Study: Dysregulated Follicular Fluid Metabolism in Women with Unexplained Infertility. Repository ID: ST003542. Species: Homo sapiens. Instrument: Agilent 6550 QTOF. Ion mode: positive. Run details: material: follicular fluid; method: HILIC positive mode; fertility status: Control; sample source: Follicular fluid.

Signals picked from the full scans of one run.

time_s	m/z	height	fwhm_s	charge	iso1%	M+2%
353	225.1309	9.0e3	36	-	-	-
353	597.4584	8.9e3	22	-	-	-
353	147.1587	8.7e3	32	-	-	-
353	385.2979	8.5e3	25	-	-	-
353	594.4027	8.5e3	22	-	-	-
353	553.3806	8.4e3	32	-	-	-
353	186.9101	8.4e3	29	-	-	-
353	182.0879	8.3e3	29	-	-	-
353	341.3090	8.2e3	22	-	-	-
353	655.4563	8.1e3	22	-	-	-
353	465.2848	8.0e3	36	-	-	-
353	370.3018	7.8e3	22	-	-	-
353	328.2785	7.8e3	29	-	-	-
353	453.3135	7.7e3	22	-	-	-
353	382.2515	7.5e3	40	-	-	-
353	493.3205	7.4e3	22	-	-	-
353	130.1321	7.3e3	32	-	-	-
353	582.4062	7.2e3	22	-	-	-
353	297.2362	7.2e3	43	-	-	-
353	497.3964	7.0e3	22	-	-	-
353	608.4148	6.7e3	22	-	-	-
353	300.2838	6.6e3	22	-	-	-
353	234.0748	6.6e3	26	-	-	-
353	318.2952	6.6e3	29	-	-	-
353	285.2368	6.5e3	32	-	-	-
353	479.2977	6.5e3	66	-	-	-
353	408.2618	6.2e3	32	-	-	-
353	305.1111	6.0e3	32	-	-	-
353	439.3031	6.0e3	22	-	-	-
353	471.3823	6.0e3	18	-	-	-
353	540.4387	5.9e3	22	-	-	-
353	384.3503	5.8e3	22	-	-	-
353	624.4154	5.8e3	25	-	-	-
353	481.3210	5.7e3	22	-	-	-
353	342.2564	5.5e3	32	-	-	-
353	596.4169	5.4e3	22	-	-	-
353	356.2662	5.4e3	29	-	-	-
353	214.2004	5.3e3	32	-	-	-
353	569.4635	5.3e3	22	-	-	-
353	726.4943	5.3e3	22	-	-	-
